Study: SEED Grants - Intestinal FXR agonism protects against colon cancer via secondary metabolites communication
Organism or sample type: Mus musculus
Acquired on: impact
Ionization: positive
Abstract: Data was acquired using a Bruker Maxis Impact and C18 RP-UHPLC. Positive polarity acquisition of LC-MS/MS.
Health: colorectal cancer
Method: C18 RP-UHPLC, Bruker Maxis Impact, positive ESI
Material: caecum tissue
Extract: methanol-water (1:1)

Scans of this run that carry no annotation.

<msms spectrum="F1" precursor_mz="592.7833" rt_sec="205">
<peak_mz>529.248 528.241 431.192 329.177 227.102 216.098 205.096 199.107 188.069 146.058</peak_mz>
<ab>0.175 0.471 0.252 0.244 0.281 0.323 0.264 0.182 1.000 0.163</ab>
</msms>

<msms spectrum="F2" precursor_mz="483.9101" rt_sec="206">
<peak_mz>351.205 289.132 234.126 217.081 204.133 170.059 159.090 132.079 130.065 120.080</peak_mz>
<ab>0.392 0.485 0.696 0.599 0.846 0.740 1.000 0.557 0.374 0.515</ab>
</msms>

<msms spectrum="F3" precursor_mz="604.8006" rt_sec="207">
<peak_mz>559.289 353.181 265.116 237.121 235.120 207.121 166.061 136.075 120.081 110.074</peak_mz>
<ab>0.154 0.141 0.412 1.000 0.275 0.148 0.302 0.163 0.145 0.215</ab>
</msms>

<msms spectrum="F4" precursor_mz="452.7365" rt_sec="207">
<peak_mz>408.234 380.240 361.187 263.138 254.160 237.133 209.139 155.080 120.080 112.087</peak_mz>
<ab>0.458 0.201 0.206 1.000 0.195 0.287 0.182 0.211 0.394 0.204</ab>
</msms>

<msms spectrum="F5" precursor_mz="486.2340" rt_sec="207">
<peak_mz>351.204 289.133 234.124 217.082 204.132 170.059 159.091 132.080 130.064 120.079</peak_mz>
<ab>0.241 0.245 0.289 0.552 0.707 0.868 1.000 0.263 0.291 0.431</ab>
</msms>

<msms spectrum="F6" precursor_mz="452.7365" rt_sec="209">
<peak_mz>408.235 380.238 361.186 263.138 237.134 209.139 195.113 157.104 120.080 112.086</peak_mz>
<ab>0.522 0.241 0.217 1.000 0.402 0.266 0.253 0.257 0.474 0.223</ab>
</msms>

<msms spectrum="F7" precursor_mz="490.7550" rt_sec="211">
<peak_mz>327.166 278.108 259.102 250.117 233.090 201.121 173.128 145.062 136.076 86.097</peak_mz>
<ab>0.281 0.177 0.393 0.183 0.192 0.234 0.639 0.185 1.000 0.168</ab>
</msms>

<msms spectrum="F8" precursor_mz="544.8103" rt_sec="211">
<peak_mz>446.271 268.166 259.139 216.141 215.138 211.143 188.147 187.143 183.148 175.118</peak_mz>
<ab>0.105 0.127 0.082 0.049 0.256 0.065 0.107 1.000 0.098 0.100</ab>
</msms>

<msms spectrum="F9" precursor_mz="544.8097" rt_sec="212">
<peak_mz>446.274 355.197 268.165 259.137 215.139 188.147 187.143 183.148 175.116 169.133</peak_mz>
<ab>0.120 0.071 0.171 0.116 0.203 0.086 1.000 0.141 0.096 0.077</ab>
</msms>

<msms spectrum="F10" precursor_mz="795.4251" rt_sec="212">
<peak_mz>795.426 591.308 573.300 563.319 492.245 474.233 464.249 446.237 361.151 343.136</peak_mz>
<ab>1.000 0.437 0.307 0.442 0.510 0.439 0.680 0.365 0.610 0.252</ab>
</msms>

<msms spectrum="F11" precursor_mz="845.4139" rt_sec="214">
<peak_mz>845.413 714.321 697.294 601.236 584.209 539.189 399.198 316.130 286.113 159.091</peak_mz>
<ab>1.000 0.334 0.248 0.286 0.226 0.219 0.276 0.296 0.422 0.430</ab>
</msms>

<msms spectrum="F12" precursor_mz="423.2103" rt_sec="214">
<peak_mz>368.127 299.101 216.101 187.083 172.070 170.060 159.090 132.081 130.064 86.097</peak_mz>
<ab>0.164 0.180 0.641 0.159 0.201 0.643 1.000 0.265 0.267 0.175</ab>
</msms>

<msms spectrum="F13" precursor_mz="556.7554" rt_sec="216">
<peak_mz>497.213 400.160 285.133 238.124 237.122 235.116 207.119 192.101 136.074 110.072</peak_mz>
<ab>0.178 0.184 0.163 0.141 1.000 0.362 0.195 0.218 0.408 0.204</ab>
</msms>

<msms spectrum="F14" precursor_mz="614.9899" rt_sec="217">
<peak_mz>532.272 403.229 315.130 289.205 288.202 244.091 186.086 175.117 141.068 129.101</peak_mz>
<ab>0.235 0.171 0.269 0.137 1.000 0.168 0.338 0.326 0.127 0.265</ab>
</msms>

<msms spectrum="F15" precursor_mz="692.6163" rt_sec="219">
<peak_mz>472.180 284.170 266.160 244.092 233.164 231.095 203.100 129.100 120.081 110.072</peak_mz>
<ab>0.310 1.000 0.441 0.475 0.536 0.425 0.515 0.329 0.321 0.521</ab>
</msms>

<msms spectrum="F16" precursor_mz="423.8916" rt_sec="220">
<peak_mz>230.127 217.085 189.086 187.087 186.122 170.059 159.091 132.080 129.102 120.080</peak_mz>
<ab>0.248 0.209 0.205 0.299 0.470 0.228 0.331 0.306 0.436 1.000</ab>
</msms>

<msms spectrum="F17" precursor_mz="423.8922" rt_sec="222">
<peak_mz>287.062 187.088 186.120 170.062 159.091 147.113 132.079 129.100 120.081 99.056</peak_mz>
<ab>0.269 0.230 0.272 0.202 0.472 0.227 0.289 0.550 1.000 0.158</ab>
</msms>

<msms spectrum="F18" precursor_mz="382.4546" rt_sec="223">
<peak_mz>258.140 258.124 230.129 187.086 186.121 170.058 159.092 132.079 129.101 120.081</peak_mz>
<ab>0.190 0.210 0.160 0.323 0.176 0.165 0.417 0.364 0.721 1.000</ab>
</msms>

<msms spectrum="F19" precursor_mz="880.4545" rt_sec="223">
<peak_mz>880.452 326.181 262.117 261.157 255.147 233.164 229.093 156.076 120.081 110.070</peak_mz>
<ab>0.555 0.203 0.306 0.507 0.271 0.958 0.230 1.000 0.350 0.219</ab>
</msms>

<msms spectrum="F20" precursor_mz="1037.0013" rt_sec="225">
<peak_mz>1037.001 786.370 785.367 561.301 470.260 361.181 327.238 242.149 232.138 185.128</peak_mz>
<ab>1.000 0.179 0.385 0.232 0.179 0.283 0.192 0.396 0.225 0.160</ab>
</msms>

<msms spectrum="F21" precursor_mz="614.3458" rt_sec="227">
<peak_mz>572.349 492.750 316.130 216.100 199.179 175.117 170.058 160.094 159.091 130.065</peak_mz>
<ab>0.177 0.174 0.118 0.178 0.491 0.264 0.313 0.124 1.000 0.149</ab>
</msms>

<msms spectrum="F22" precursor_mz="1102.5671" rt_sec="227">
<peak_mz>1102.569 871.494 558.365 557.365 529.237 347.227 339.237 261.158 233.161 129.101</peak_mz>
<ab>1.000 0.147 0.146 0.424 0.133 0.148 0.207 0.162 0.159 0.140</ab>
</msms>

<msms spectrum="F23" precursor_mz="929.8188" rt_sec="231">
<peak_mz>813.453 795.445 700.368 587.338 500.306 381.249 353.253 327.213 268.164 215.138</peak_mz>
<ab>0.499 0.165 0.243 0.322 1.000 0.252 0.170 0.173 0.230 0.154</ab>
</msms>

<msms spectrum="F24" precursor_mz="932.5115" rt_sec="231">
<peak_mz>932.511 813.454 700.369 587.337 501.309 500.307 381.248 353.253 268.165 215.138</peak_mz>
<ab>0.749 0.374 0.224 0.255 0.260 1.000 0.270 0.181 0.232 0.201</ab>
</msms>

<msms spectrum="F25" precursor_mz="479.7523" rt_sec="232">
<peak_mz>335.093 300.169 272.175 187.143 187.085 170.057 159.092 141.101 132.100 130.066</peak_mz>
<ab>0.317 0.420 0.408 1.000 0.312 0.473 0.596 0.823 0.235 0.304</ab>
</msms>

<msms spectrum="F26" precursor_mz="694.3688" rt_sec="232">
<peak_mz>473.269 472.276 359.191 341.183 232.138 229.114 201.121 197.124 177.086 129.101</peak_mz>
<ab>0.154 1.000 0.260 0.378 0.186 0.571 0.893 0.152 0.160 0.445</ab>
</msms>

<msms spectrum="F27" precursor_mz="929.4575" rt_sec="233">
<peak_mz>929.457 813.451 657.319 587.337 500.308 329.181 329.147 231.096 216.096 215.137</peak_mz>
<ab>0.363 0.300 0.270 0.193 0.631 0.288 0.182 0.194 1.000 0.182</ab>
</msms>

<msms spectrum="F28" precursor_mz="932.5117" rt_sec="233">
<peak_mz>932.515 813.458 700.366 587.338 500.307 329.176 268.163 216.097 215.137 183.146</peak_mz>
<ab>0.716 0.416 0.236 0.260 1.000 0.255 0.261 0.500 0.287 0.285</ab>
</msms>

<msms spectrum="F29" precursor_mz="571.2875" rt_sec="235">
<peak_mz>288.119 258.122 230.126 217.082 187.086 186.122 159.089 132.080 129.103 120.079</peak_mz>
<ab>0.292 0.526 0.632 0.338 1.000 0.569 0.474 0.476 0.566 0.565</ab>
</msms>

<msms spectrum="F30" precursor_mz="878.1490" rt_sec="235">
<peak_mz>878.153 769.762 769.430 769.095 768.760 575.352 411.199 283.138 272.170 215.102</peak_mz>
<ab>0.309 0.343 0.463 1.000 0.550 0.340 0.475 0.459 0.458 0.508</ab>
</msms>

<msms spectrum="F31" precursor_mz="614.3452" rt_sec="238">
<peak_mz>569.354 541.360 383.274 355.281 270.192 253.165 245.185 225.170 172.071 159.091</peak_mz>
<ab>0.665 0.453 1.000 0.494 0.325 0.255 0.316 0.518 0.238 0.526</ab>
</msms>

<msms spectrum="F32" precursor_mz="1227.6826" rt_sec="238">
<peak_mz>1227.681 1208.078 1115.982 1083.589 1061.795 951.771 274.094 245.109 225.169 120.078</peak_mz>
<ab>1.000 0.013 0.014 0.012 0.012 0.012 0.012 0.012 0.014 0.013</ab>
</msms>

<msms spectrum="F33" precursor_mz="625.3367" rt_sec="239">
<peak_mz>623.032 622.029 558.017 541.009 540.006 477.990 475.992 455.984 413.977 393.969</peak_mz>
<ab>0.308 1.000 0.061 0.047 0.143 0.057 0.032 0.029 0.030 0.036</ab>
</msms>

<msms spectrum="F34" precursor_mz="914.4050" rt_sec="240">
<peak_mz>914.406 839.373 692.305 492.223 435.191 405.190 346.142 288.117 258.122 120.081</peak_mz>
<ab>0.479 0.280 0.585 0.250 0.395 0.307 0.373 0.507 1.000 0.367</ab>
</msms>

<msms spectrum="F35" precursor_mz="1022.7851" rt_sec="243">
<peak_mz>1022.782 941.236 940.986 940.480 738.379 569.339 411.196 283.137 215.104 129.102</peak_mz>
<ab>0.544 0.374 1.000 0.359 0.471 0.369 0.928 0.747 0.593 0.411</ab>
</msms>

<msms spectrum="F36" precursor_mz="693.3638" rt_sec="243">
<peak_mz>389.182 278.149 211.143 201.121 183.148 173.127 169.095 147.111 129.103 120.080</peak_mz>
<ab>0.115 0.128 0.254 0.394 0.267 1.000 0.125 0.112 0.118 0.111</ab>
</msms>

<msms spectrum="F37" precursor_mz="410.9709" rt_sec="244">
<peak_mz>258.120 240.129 230.124 191.114 187.082 186.118 170.054 159.088 129.101 120.079</peak_mz>
<ab>0.129 0.178 0.211 0.110 0.403 0.209 0.180 0.428 0.675 1.000</ab>
</msms>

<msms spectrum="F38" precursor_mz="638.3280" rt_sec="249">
<peak_mz>341.179 262.136 246.105 243.132 228.097 215.138 202.124 201.121 187.143 129.101</peak_mz>
<ab>0.202 0.148 0.154 0.096 0.101 0.089 0.115 1.000 0.117 0.198</ab>
</msms>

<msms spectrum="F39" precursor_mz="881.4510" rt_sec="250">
<peak_mz>312.190 278.115 276.130 272.155 261.088 260.103 201.122 183.147 173.126 120.078</peak_mz>
<ab>0.145 0.214 0.168 0.326 0.174 0.302 0.653 0.138 1.000 0.274</ab>
</msms>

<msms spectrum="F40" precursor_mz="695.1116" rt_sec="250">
<peak_mz>618.315 454.263 374.248 341.178 246.106 243.130 229.116 201.121 187.142 129.101</peak_mz>
<ab>0.105 0.119 0.137 0.209 0.129 0.103 0.197 1.000 0.099 0.113</ab>
</msms>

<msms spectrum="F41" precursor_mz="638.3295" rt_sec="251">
<peak_mz>454.263 373.170 341.179 262.138 246.106 229.116 202.126 201.122 187.142 129.102</peak_mz>
<ab>0.103 0.097 0.175 0.142 0.156 0.115 0.102 1.000 0.141 0.163</ab>
</msms>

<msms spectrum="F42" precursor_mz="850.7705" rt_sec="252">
<peak_mz>850.769 817.923 817.422 474.221 341.185 262.137 229.116 202.125 201.122 129.101</peak_mz>
<ab>0.404 0.092 0.117 0.077 0.151 0.095 0.297 0.082 1.000 0.085</ab>
</msms>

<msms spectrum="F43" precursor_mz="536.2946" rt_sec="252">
<peak_mz>335.097 316.128 227.174 216.101 199.179 172.071 170.059 159.091 130.065 86.097</peak_mz>
<ab>0.109 0.183 0.108 0.128 0.356 0.128 0.187 1.000 0.136 0.169</ab>
</msms>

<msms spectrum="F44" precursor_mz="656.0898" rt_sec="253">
<peak_mz>341.181 246.108 244.128 229.117 228.098 215.137 202.126 201.122 187.143 129.102</peak_mz>
<ab>0.163 0.124 0.103 0.108 0.099 0.083 0.102 1.000 0.110 0.196</ab>
</msms>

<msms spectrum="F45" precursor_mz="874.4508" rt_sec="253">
<peak_mz>874.449 853.443 852.944 341.180 316.149 246.109 229.117 202.125 201.122 129.102</peak_mz>
<ab>0.753 0.126 0.130 0.165 0.094 0.107 0.329 0.094 1.000 0.123</ab>
</msms>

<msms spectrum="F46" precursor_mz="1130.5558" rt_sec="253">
<peak_mz>1035.502 938.433 937.432 936.428 867.417 768.351 457.266 444.174 344.182 215.139</peak_mz>
<ab>0.300 0.227 0.603 1.000 0.258 0.204 0.319 0.444 0.762 0.299</ab>
</msms>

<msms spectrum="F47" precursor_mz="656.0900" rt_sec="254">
<peak_mz>341.181 246.107 244.129 229.117 228.097 226.117 202.125 201.122 187.143 129.102</peak_mz>
<ab>0.159 0.131 0.105 0.117 0.088 0.094 0.105 1.000 0.115 0.201</ab>
</msms>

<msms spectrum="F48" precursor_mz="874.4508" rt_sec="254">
<peak_mz>874.450 853.443 852.944 456.208 341.181 316.148 229.117 202.125 201.122 129.101</peak_mz>
<ab>0.657 0.131 0.127 0.106 0.177 0.107 0.325 0.132 1.000 0.135</ab>
</msms>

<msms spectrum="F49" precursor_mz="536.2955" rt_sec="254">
<peak_mz>243.134 226.080 216.098 201.124 199.179 170.059 160.093 159.090 132.080 86.097</peak_mz>
<ab>0.103 0.107 0.140 0.137 0.427 0.177 0.163 1.000 0.113 0.223</ab>
</msms>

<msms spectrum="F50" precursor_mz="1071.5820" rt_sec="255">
<peak_mz>1071.584 942.470 941.480 940.483 923.460 846.405 660.316 316.129 227.178 159.091</peak_mz>
<ab>1.000 0.301 0.365 0.355 0.334 0.290 0.254 0.256 0.252 0.533</ab>
</msms>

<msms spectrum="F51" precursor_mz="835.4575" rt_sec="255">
<peak_mz>738.375 447.261 411.198 379.234 283.135 282.179 279.170 215.100 211.146 169.096</peak_mz>
<ab>0.479 0.700 0.870 0.343 0.584 0.612 0.628 0.468 0.356 1.000</ab>
</msms>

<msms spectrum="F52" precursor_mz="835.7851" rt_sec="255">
<peak_mz>738.373 448.261 447.258 411.196 300.163 283.137 282.176 279.171 215.100 169.096</peak_mz>
<ab>0.436 0.365 0.761 0.866 0.417 0.722 0.460 0.827 0.420 1.000</ab>
</msms>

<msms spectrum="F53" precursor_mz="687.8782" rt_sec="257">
<peak_mz>622.331 531.347 530.343 502.347 400.232 304.175 287.149 245.184 172.071 159.091</peak_mz>
<ab>0.414 0.251 1.000 0.358 0.295 0.456 0.953 0.360 0.328 0.537</ab>
</msms>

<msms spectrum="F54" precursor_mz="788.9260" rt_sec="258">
<peak_mz>733.442 732.438 723.875 723.379 704.440 506.268 286.112 245.185 172.070 159.090</peak_mz>
<ab>0.441 1.000 0.351 0.469 0.328 0.374 0.315 0.475 0.325 0.566</ab>
</msms>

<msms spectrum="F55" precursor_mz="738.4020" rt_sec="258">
<peak_mz>673.359 672.850 631.391 603.396 405.221 286.113 245.183 221.126 172.070 159.091</peak_mz>
<ab>0.345 0.414 1.000 0.321 0.596 0.302 0.530 0.339 0.304 0.637</ab>
</msms>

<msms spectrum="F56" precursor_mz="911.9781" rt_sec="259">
<peak_mz>911.970 902.966 846.426 845.932 751.378 287.094 286.112 245.186 228.096 172.072</peak_mz>
<ab>0.523 0.349 1.000 0.527 0.354 0.356 0.614 0.571 0.373 0.423</ab>
</msms>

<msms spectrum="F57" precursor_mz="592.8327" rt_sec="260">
<peak_mz>486.300 354.249 282.180 261.154 226.153 226.117 211.142 183.148 136.075 129.101</peak_mz>
<ab>0.506 0.303 0.558 0.469 0.931 0.286 0.788 1.000 0.354 0.595</ab>
</msms>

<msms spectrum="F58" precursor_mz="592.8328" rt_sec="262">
<peak_mz>486.302 401.237 282.180 261.154 226.154 217.133 211.143 183.150 136.076 129.102</peak_mz>
<ab>0.448 0.356 0.553 0.419 0.820 0.351 0.894 1.000 0.573 0.766</ab>
</msms>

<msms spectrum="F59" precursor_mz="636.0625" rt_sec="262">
<peak_mz>622.295 493.255 446.260 337.198 258.108 248.158 171.113 136.075 129.102 120.080</peak_mz>
<ab>0.515 0.334 0.553 0.222 0.327 0.611 0.287 1.000 0.297 0.461</ab>
</msms>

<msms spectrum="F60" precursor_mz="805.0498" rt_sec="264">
<peak_mz>493.253 365.193 337.198 318.165 300.157 282.146 221.112 199.109 171.113 120.079</peak_mz>
<ab>0.160 0.128 0.176 1.000 0.149 0.128 0.173 0.301 0.222 0.167</ab>
</msms>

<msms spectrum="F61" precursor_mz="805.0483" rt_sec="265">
<peak_mz>493.245 465.236 337.198 318.165 300.150 199.105 195.088 171.111 120.082 110.072</peak_mz>
<ab>0.188 0.186 0.272 1.000 0.166 0.290 0.201 0.237 0.212 0.267</ab>
</msms>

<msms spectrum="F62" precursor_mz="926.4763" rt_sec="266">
<peak_mz>924.017 923.013 707.847 658.323 249.120 221.127 215.137 191.106 187.142 120.082</peak_mz>
<ab>0.421 1.000 0.419 0.332 0.529 0.493 0.428 0.480 0.438 0.393</ab>
</msms>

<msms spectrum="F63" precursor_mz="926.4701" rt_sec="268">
<peak_mz>924.019 923.013 922.015 658.811 560.262 554.248 462.262 272.156 191.101 120.078</peak_mz>
<ab>0.314 1.000 0.396 0.092 0.146 0.139 0.111 0.115 0.200 0.152</ab>
</msms>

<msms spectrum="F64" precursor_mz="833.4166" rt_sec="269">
<peak_mz>812.418 554.324 499.252 426.232 258.143 234.124 216.097 169.096 159.077 120.079</peak_mz>
<ab>0.568 0.335 0.277 0.553 1.000 0.254 0.216 0.304 0.220 0.264</ab>
</msms>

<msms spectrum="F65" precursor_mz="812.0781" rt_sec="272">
<peak_mz>730.340 715.409 586.367 549.755 549.250 473.280 384.233 360.198 271.149 120.081</peak_mz>
<ab>0.318 0.579 0.513 0.347 0.650 0.625 0.646 1.000 0.348 0.418</ab>
</msms>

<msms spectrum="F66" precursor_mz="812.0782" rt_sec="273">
<peak_mz>715.407 586.368 549.755 549.255 473.287 384.233 360.198 343.173 271.148 120.081</peak_mz>
<ab>0.584 0.431 0.429 0.526 0.489 0.694 1.000 0.390 0.448 0.486</ab>
</msms>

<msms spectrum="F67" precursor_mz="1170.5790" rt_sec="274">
<peak_mz>1052.009 1051.510 819.422 818.419 804.402 651.309 650.330 399.201 371.209 252.134</peak_mz>
<ab>0.437 0.378 0.413 0.750 0.372 1.000 0.466 0.947 0.819 0.821</ab>
</msms>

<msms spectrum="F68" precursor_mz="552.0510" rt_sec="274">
<peak_mz>288.122 221.125 217.080 189.086 187.088 186.124 159.091 132.080 129.101 120.080</peak_mz>
<ab>0.222 0.212 0.396 0.329 0.442 0.355 0.727 0.450 0.411 1.000</ab>
</msms>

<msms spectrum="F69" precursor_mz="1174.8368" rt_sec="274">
<peak_mz>1052.015 1051.515 819.423 818.420 651.312 650.333 553.277 399.202 371.205 252.133</peak_mz>
<ab>0.271 0.243 0.345 0.659 1.000 0.457 0.312 0.522 0.712 0.747</ab>
</msms>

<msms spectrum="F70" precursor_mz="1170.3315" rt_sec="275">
<peak_mz>1052.036 1051.511 972.487 819.433 818.412 651.310 553.269 399.201 371.207 252.135</peak_mz>
<ab>0.344 0.336 0.406 0.323 0.579 0.944 0.403 0.686 0.821 1.000</ab>
</msms>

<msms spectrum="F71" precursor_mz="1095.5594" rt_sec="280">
<peak_mz>1095.560 920.472 890.959 890.462 511.265 412.199 279.170 217.136 213.159 185.163</peak_mz>
<ab>0.554 0.429 0.436 0.359 0.623 1.000 0.450 0.373 0.451 0.447</ab>
</msms>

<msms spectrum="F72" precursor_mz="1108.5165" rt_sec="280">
<peak_mz>1106.549 698.242 567.203 433.240 385.140 355.125 270.105 213.092 120.080 86.101</peak_mz>
<ab>0.322 0.285 1.000 0.183 0.293 0.228 0.296 0.232 0.319 0.214</ab>
</msms>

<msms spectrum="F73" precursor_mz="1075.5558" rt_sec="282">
<peak_mz>818.413 804.399 649.374 648.370 551.316 400.203 399.202 397.244 371.207 252.133</peak_mz>
<ab>0.468 0.311 0.386 1.000 0.230 0.246 0.409 0.504 0.476 0.818</ab>
</msms>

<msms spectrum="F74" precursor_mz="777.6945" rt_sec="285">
<peak_mz>732.696 731.692 633.759 604.786 379.952 359.194 350.981 341.183 120.081 110.073</peak_mz>
<ab>0.183 1.000 0.081 0.192 0.169 0.070 0.114 0.077 0.174 0.130</ab>
</msms>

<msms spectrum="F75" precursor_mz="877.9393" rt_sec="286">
<peak_mz>831.421 675.336 491.213 274.117 229.117 227.102 219.134 201.122 159.091 130.065</peak_mz>
<ab>0.353 0.302 0.301 0.344 0.678 0.503 0.617 0.332 1.000 0.404</ab>
</msms>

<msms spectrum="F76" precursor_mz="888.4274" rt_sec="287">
<peak_mz>576.275 491.210 392.145 274.117 229.116 219.131 201.121 173.126 159.091 130.062</peak_mz>
<ab>0.404 0.313 0.415 0.333 1.000 0.625 0.726 0.267 0.771 0.312</ab>
</msms>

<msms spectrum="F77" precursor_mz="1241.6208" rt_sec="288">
<peak_mz>1241.618 812.414 616.332 598.318 554.329 517.263 499.251 481.243 426.233 258.145</peak_mz>
<ab>1.000 0.223 0.193 0.195 0.256 0.217 0.246 0.131 0.332 0.494</ab>
</msms>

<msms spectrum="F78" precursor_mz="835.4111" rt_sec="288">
<peak_mz>812.417 554.326 427.233 426.232 258.144 216.096 169.096 159.076 131.081 120.080</peak_mz>
<ab>0.396 0.305 0.212 0.439 1.000 0.267 0.341 0.378 0.368 0.203</ab>
</msms>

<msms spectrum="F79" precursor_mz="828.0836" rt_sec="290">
<peak_mz>812.415 683.370 554.327 426.234 386.168 258.144 240.134 169.096 129.102 120.079</peak_mz>
<ab>0.340 0.252 0.209 0.372 0.184 1.000 0.230 0.327 0.202 0.284</ab>
</msms>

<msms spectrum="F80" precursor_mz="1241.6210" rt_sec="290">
<peak_mz>1241.614 683.373 616.327 588.323 554.326 517.258 499.248 489.266 426.234 258.143</peak_mz>
<ab>1.000 0.178 0.281 0.162 0.180 0.285 0.247 0.181 0.441 0.880</ab>
</msms>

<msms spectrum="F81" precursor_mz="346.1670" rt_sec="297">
<peak_mz>343.067 284.250 216.970 189.126 180.142 179.141 152.088 147.115 109.065 97.069</peak_mz>
<ab>0.047 0.050 0.056 0.067 0.108 1.000 0.049 0.090 0.261 0.104</ab>
</msms>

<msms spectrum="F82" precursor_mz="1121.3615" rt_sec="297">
<peak_mz>1121.361 587.323 575.259 474.228 446.224 248.155 229.114 201.121 129.104 110.073</peak_mz>
<ab>1.000 0.273 0.246 0.363 0.283 0.378 0.449 0.501 0.243 0.382</ab>
</msms>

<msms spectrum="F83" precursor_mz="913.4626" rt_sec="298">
<peak_mz>865.408 864.406 763.359 676.322 547.282 217.116 207.110 185.127 157.132 136.075</peak_mz>
<ab>0.354 0.803 0.561 0.322 0.336 1.000 0.282 0.466 0.435 0.653</ab>
</msms>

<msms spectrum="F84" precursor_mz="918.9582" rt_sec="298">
<peak_mz>865.405 864.404 547.282 272.160 217.115 201.122 185.129 157.132 136.074 120.080</peak_mz>
<ab>0.249 0.621 0.296 0.288 0.537 0.367 0.631 1.000 0.704 0.300</ab>
</msms>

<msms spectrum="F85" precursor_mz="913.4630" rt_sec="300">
<peak_mz>865.410 864.404 763.353 676.320 547.280 235.106 217.117 185.126 157.135 136.075</peak_mz>
<ab>0.292 0.696 0.494 0.233 0.232 0.242 1.000 0.258 0.419 0.653</ab>
</msms>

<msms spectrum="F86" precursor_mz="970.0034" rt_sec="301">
<peak_mz>864.400 763.349 676.315 547.284 258.142 230.112 217.116 136.076 129.102 120.081</peak_mz>
<ab>0.532 0.409 0.298 0.371 0.455 0.306 0.875 0.585 0.366 1.000</ab>
</msms>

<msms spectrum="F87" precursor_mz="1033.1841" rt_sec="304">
<peak_mz>812.415 576.311 426.233 366.139 290.084 258.144 204.086 168.064 138.054 120.081</peak_mz>
<ab>0.425 0.326 0.291 0.482 0.484 0.812 0.853 0.411 0.568 1.000</ab>
</msms>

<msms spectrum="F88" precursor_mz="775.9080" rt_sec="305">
<peak_mz>469.221 338.179 225.098 218.112 201.121 201.087 147.076 130.049 129.101 110.071</peak_mz>
<ab>0.613 0.554 0.610 0.839 0.220 0.267 1.000 0.606 0.266 0.316</ab>
</msms>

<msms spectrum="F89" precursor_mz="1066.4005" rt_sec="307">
<peak_mz>1039.545 812.417 554.332 426.234 366.139 290.086 258.142 136.074 129.102 120.080</peak_mz>
<ab>0.212 0.256 0.250 0.366 0.286 0.225 0.859 0.207 0.226 1.000</ab>
</msms>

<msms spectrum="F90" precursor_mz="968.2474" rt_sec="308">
<peak_mz>812.412 568.207 567.206 549.196 426.234 258.144 230.111 136.076 129.102 120.080</peak_mz>
<ab>0.249 0.223 0.595 0.221 0.283 0.578 0.237 0.183 0.201 1.000</ab>
</msms>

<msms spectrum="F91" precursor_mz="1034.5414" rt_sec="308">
<peak_mz>1034.540 366.138 290.085 258.144 225.100 204.084 168.067 136.075 129.103 120.079</peak_mz>
<ab>0.503 0.516 0.413 0.905 0.407 0.510 0.508 0.446 0.430 1.000</ab>
</msms>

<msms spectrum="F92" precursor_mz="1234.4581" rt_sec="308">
<peak_mz>568.208 567.200 385.137 366.137 290.085 204.086 187.105 168.064 138.053 120.080</peak_mz>
<ab>0.340 1.000 0.245 0.326 0.387 0.404 0.398 0.291 0.267 0.243</ab>
</msms>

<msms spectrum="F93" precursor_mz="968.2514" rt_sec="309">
<peak_mz>812.416 683.365 567.202 549.196 426.235 258.144 240.133 230.110 213.086 120.080</peak_mz>
<ab>0.303 0.207 0.536 0.189 0.312 0.491 0.213 0.221 0.239 1.000</ab>
</msms>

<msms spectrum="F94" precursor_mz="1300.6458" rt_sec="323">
<peak_mz>568.214 567.205 549.200 426.234 366.135 355.126 258.142 213.085 204.087 138.053</peak_mz>
<ab>0.369 1.000 0.203 0.290 0.241 0.213 0.660 0.267 0.203 0.201</ab>
</msms>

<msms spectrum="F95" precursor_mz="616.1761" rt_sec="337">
<peak_mz>616.176 614.180 559.170 558.165 557.162 556.170 555.167 498.149</peak_mz>
<ab>1.000 0.059 0.025 0.131 0.386 0.010 0.026 0.028</ab>
</msms>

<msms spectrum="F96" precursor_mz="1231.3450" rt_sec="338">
<peak_mz>1231.342 1229.351 617.177 616.172 615.168 613.173 597.159 572.178 571.177 498.146</peak_mz>
<ab>0.468 0.050 0.119 0.466 1.000 0.065 0.039 0.084 0.186 0.041</ab>
</msms>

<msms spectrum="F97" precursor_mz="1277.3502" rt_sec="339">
<peak_mz>1233.349 1232.345 1231.344 1229.346 617.177 616.173 615.168 613.171 572.181 571.178</peak_mz>
<ab>0.205 0.503 0.681 0.078 0.138 0.432 1.000 0.072 0.072 0.205</ab>
</msms>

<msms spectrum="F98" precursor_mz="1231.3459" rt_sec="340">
<peak_mz>1231.346 1229.344 617.176 616.172 615.168 613.179 597.158 572.183 571.179 498.144</peak_mz>
<ab>0.465 0.049 0.103 0.468 1.000 0.056 0.053 0.073 0.207 0.028</ab>
</msms>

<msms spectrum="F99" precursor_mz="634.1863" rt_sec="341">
<peak_mz>634.186 618.180 617.176 616.177 615.189 614.180 559.183 558.163 557.163 555.172</peak_mz>
<ab>0.045 0.102 0.307 1.000 0.038 0.037 0.021 0.062 0.198 0.024</ab>
</msms>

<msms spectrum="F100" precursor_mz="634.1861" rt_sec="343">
<peak_mz>618.181 617.180 616.177 614.176 559.163 558.163 557.163 555.163 303.879 171.117</peak_mz>
<ab>0.084 0.421 1.000 0.091 0.053 0.135 0.294 0.030 0.031 0.030</ab>
</msms>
